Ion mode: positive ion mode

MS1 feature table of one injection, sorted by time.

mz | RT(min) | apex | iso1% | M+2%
102.092 | 18.01 | 1.1e1 | - | -
455.785 | 18.01 | 7.4e0 | - | -
398.759 | 18.01 | 6.1e0 | - | -
225.888 | 18.01 | 6.1e0 | - | -
509.724 | 18.02 | 3.3e1 | - | -
124.963 | 18.02 | 1.3e1 | - | -
336.868 | 18.02 | 1.0e1 | - | -
115.971 | 18.03 | 3.8e1 | - | -
186.428 | 18.03 | 9.1e0 | - | -
101.513 | 18.03 | 5.1e0 | - | -
238.373 | 18.04 | 1.9e1 | - | -
208.427 | 18.04 | 8.1e0 | - | -
100.015 | 18.04 | 8.1e0 | - | -
146.977 | 18.05 | 1.9e1 | - | -
490.723 | 18.05 | 5.1e0 | - | -
110.522 | 18.06 | 2.4e1 | - | -
409.792 | 18.06 | 1.8e1 | - | -
111.522 | 18.06 | 1.2e1 | - | -
105.968 | 18.06 | 7.1e0 | - | -
184.985 | 18.07 | 2.5e1 | - | -
117.939 | 18.07 | 1.6e1 | - | -
470.802 | 18.07 | 9.1e0 | - | -
410.791 | 18.08 | 2.0e1 | - | -
369.766 | 18.08 | 6.1e0 | - | -
193.923 | 18.09 | 2.1e1 | - | -
481.736 | 18.09 | 1.9e1 | - | -
148.477 | 18.09 | 7.1e0 | - | -
126.968 | 18.10 | 2.1e1 | - | -
512.826 | 18.10 | 1.5e1 | - | -
234.951 | 18.10 | 1.6e1 | - | -
273.892 | 18.10 | 9.1e0 | - | -
304.896 | 18.11 | 2.7e1 | - | -
185.923 | 18.11 | 1.5e1 | - | -
244.874 | 18.12 | 3.6e1 | - | -
241.892 | 18.12 | 2.3e1 | - | -
334.867 | 18.12 | 2.1e1 | - | -
109.026 | 18.12 | 1.3e1 | - | -
597.648 | 18.12 | 1.0e1 | - | -
698.590 | 18.12 | 5.6e0 | - | -
274.842 | 18.13 | 5.1e0 | - | -
247.871 | 18.16 | 2.5e1 | - | -
113.017 | 18.16 | 6.1e0 | - | -
115.967 | 18.16 | 2.9e1 | - | -
131.935 | 18.16 | 1.4e1 | - | -
235.875 | 18.16 | 1.2e1 | - | -
105.963 | 18.16 | 5.1e0 | - | -
276.906 | 18.17 | 2.4e1 | - | -
165.448 | 18.17 | 1.6e1 | - | -
117.962 | 18.17 | 1.4e1 | - | -
409.781 | 18.17 | 1.2e1 | - | -
111.521 | 18.17 | 6.1e0 | - | -
115.972 | 18.18 | 4.3e1 | - | -
146.941 | 18.18 | 7.1e0 | - | -
131.978 | 18.19 | 1.2e1 | - | -
102.091 | 18.19 | 1.1e1 | - | -
129.963 | 18.19 | 1.1e1 | - | -
151.953 | 18.19 | 9.3e0 | - | -
147.968 | 18.21 | 1.8e1 | - | -
480.735 | 18.21 | 1.8e1 | - | -
408.794 | 18.22 | 4.6e1 | - | -
364.801 | 18.22 | 8.1e0 | - | -
145.959 | 18.23 | 2.6e1 | - | -
241.889 | 18.23 | 2.5e1 | - | -
160.986 | 18.23 | 1.3e1 | - | -
118.941 | 18.23 | 1.0e1 | - | -
100.509 | 18.24 | 1.5e1 | - | -
597.615 | 18.24 | 6.1e0 | - | -
376.799 | 18.24 | 6.1e0 | - | -
223.910 | 18.24 | 5.1e0 | - | -
263.871 | 18.25 | 2.9e1 | - | -
112.958 | 18.25 | 1.4e1 | - | -
259.892 | 18.26 | 3.0e1 | - | -
149.954 | 18.26 | 2.0e1 | - | -
509.726 | 18.27 | 1.1e1 | - | -
420.787 | 18.27 | 8.1e0 | - | -
108.961 | 18.27 | 8.1e0 | - | -
161.971 | 18.27 | 7.7e0 | - | -
117.937 | 18.29 | 1.8e1 | - | -
146.945 | 18.29 | 1.2e1 | - | -
178.991 | 18.29 | 5.1e0 | - | -
176.982 | 18.30 | 6.1e0 | - | -
140.966 | 18.31 | 1.9e1 | - | -
102.950 | 18.31 | 7.1e0 | - | -
185.990 | 18.32 | 2.4e1 | - | -
131.975 | 18.32 | 8.1e0 | - | -
334.879 | 18.32 | 1.1e1 | - | -
186.962 | 18.34 | 4.2e1 | - | -
408.794 | 18.35 | 2.7e1 | - | -
107.954 | 18.35 | 8.3e0 | - | -
129.959 | 18.35 | 6.1e0 | - | -
143.961 | 18.36 | 4.2e1 | - | -
287.899 | 18.36 | 3.6e1 | - | -
118.945 | 18.36 | 2.5e1 | - | -
102.096 | 18.36 | 1.7e1 | - | -
365.785 | 18.36 | 7.1e0 | - | -
111.024 | 18.37 | 1.6e1 | - | -
509.709 | 18.37 | 5.1e0 | - | -
270.885 | 18.37 | 5.1e0 | - | -
154.964 | 18.38 | 1.6e1 | - | -
275.892 | 18.39 | 1.3e1 | - | -
185.001 | 18.40 | 8.1e0 | - | -
158.014 | 18.40 | 4.5e0 | - | -
263.873 | 18.41 | 2.5e1 | - | -
202.017 | 18.41 | 7.1e0 | - | -
100.934 | 18.42 | 8.1e0 | - | -
241.894 | 18.43 | 1.8e1 | - | -
138.979 | 18.43 | 7.3e0 | - | -
116.973 | 18.43 | 6.1e0 | - | -
115.970 | 18.43 | 1.6e1 | - | -
160.992 | 18.43 | 1.2e1 | - | -
129.952 | 18.43 | 7.1e0 | - | -
201.008 | 18.44 | 2.3e1 | - | -
145.964 | 18.44 | 1.7e1 | - | -
280.889 | 18.44 | 4.1e0 | - | -
114.971 | 18.45 | 2.5e1 | - | -
363.801 | 18.45 | 1.4e1 | - | -
110.017 | 18.45 | 1.0e1 | - | -
512.812 | 18.45 | 8.1e0 | - | -
305.910 | 18.47 | 1.4e1 | - | -
241.886 | 18.48 | 2.5e1 | - | -
112.968 | 18.48 | 1.4e1 | - | -
145.928 | 18.48 | 1.4e1 | - | -
111.020 | 18.48 | 1.2e1 | - | -
147.947 | 18.48 | 5.1e0 | - | -
408.790 | 18.49 | 2.2e1 | - | -
114.966 | 18.49 | 2.2e1 | - | -
145.957 | 18.49 | 2.2e1 | - | -
111.968 | 18.50 | 1.3e1 | - | -
107.957 | 18.50 | 8.1e0 | - | -
153.952 | 18.50 | 7.1e0 | - | -
242.896 | 18.50 | 6.1e0 | - | -
155.006 | 18.52 | 4.3e1 | - | -
128.953 | 18.52 | 3.8e1 | - | -
100.931 | 18.52 | 1.5e1 | - | -
100.512 | 18.52 | 6.1e0 | - | -
101.966 | 18.52 | 5.8e0 | - | -
185.988 | 18.53 | 2.4e1 | - | -
160.990 | 18.53 | 1.7e1 | - | -
102.094 | 18.54 | 1.7e1 | - | -
112.965 | 18.54 | 1.2e1 | - | -
102.949 | 18.54 | 6.1e0 | - | -
159.972 | 18.54 | 3.0e1 | - | -
263.868 | 18.54 | 2.3e1 | - | -
244.868 | 18.54 | 6.1e0 | - | -
303.896 | 18.55 | 1.1e1 | - | -
287.899 | 18.56 | 1.0e1 | - | -
114.975 | 18.57 | 2.3e1 | - | -
153.944 | 18.59 | 5.1e0 | - | -
117.939 | 18.59 | 2.9e1 | - | -
111.976 | 18.59 | 1.8e1 | - | -
156.968 | 18.59 | 6.1e0 | - | -
128.035 | 18.60 | 6.4e0 | - | -
305.892 | 18.60 | 5.1e0 | - | -
470.811 | 18.61 | 6.1e0 | - | -
155.004 | 18.62 | 4.0e1 | - | -
201.008 | 18.62 | 1.9e1 | - | -
114.971 | 18.62 | 1.6e1 | - | -
184.986 | 18.63 | 1.2e1 | - | -
142.963 | 18.64 | 4.2e1 | - | -
130.972 | 18.65 | 3.9e1 | - | -
258.894 | 18.65 | 3.1e1 | - | -
128.955 | 18.65 | 3.6e1 | - | -
111.971 | 18.66 | 9.8e0 | - | -
137.972 | 18.67 | 6.1e0 | - | -
201.014 | 18.68 | 1.6e1 | - | -
117.941 | 18.69 | 3.1e1 | - | -
161.985 | 18.70 | 6.1e0 | - | -
142.967 | 18.70 | 3.6e1 | - | -
126.964 | 18.71 | 6.1e0 | - | -
186.961 | 18.73 | 2.3e1 | - | -
141.005 | 18.74 | 6.1e0 | - | -
100.933 | 18.76 | 1.4e1 | - | -
147.948 | 18.76 | 7.8e0 | - | -
414.733 | 18.76 | 5.1e0 | - | -
159.979 | 18.77 | 1.9e1 | - | -
163.939 | 18.77 | 1.4e1 | - | -
156.006 | 18.77 | 8.4e0 | - | -
138.963 | 18.77 | 5.6e0 | - | -
130.969 | 18.78 | 2.8e1 | - | -
144.960 | 18.78 | 9.3e0 | - | -
156.964 | 18.78 | 9.1e0 | - | -
258.888 | 18.81 | 2.6e1 | - | -
107.955 | 18.81 | 1.2e1 | - | -
107.072 | 18.81 | 8.1e0 | - | -
126.968 | 18.81 | 7.4e0 | - | -
146.943 | 18.81 | 1.9e1 | - | -
241.889 | 18.81 | 1.7e1 | - | -
263.869 | 18.83 | 1.9e1 | - | -
182.988 | 18.83 | 1.6e1 | - | -
155.003 | 18.84 | 2.8e1 | - | -
158.967 | 18.86 | 4.5e1 | - | -
117.939 | 18.86 | 3.2e1 | - | -
185.991 | 18.86 | 2.1e1 | - | -
217.878 | 18.86 | 6.1e0 | - | -
177.994 | 18.87 | 6.1e0 | - | -
163.949 | 18.87 | 1.1e1 | - | -
135.949 | 18.88 | 3.8e1 | - | -
159.971 | 18.89 | 1.6e1 | - | -
156.968 | 18.89 | 5.1e0 | - | -
107.952 | 18.90 | 1.2e1 | - | -
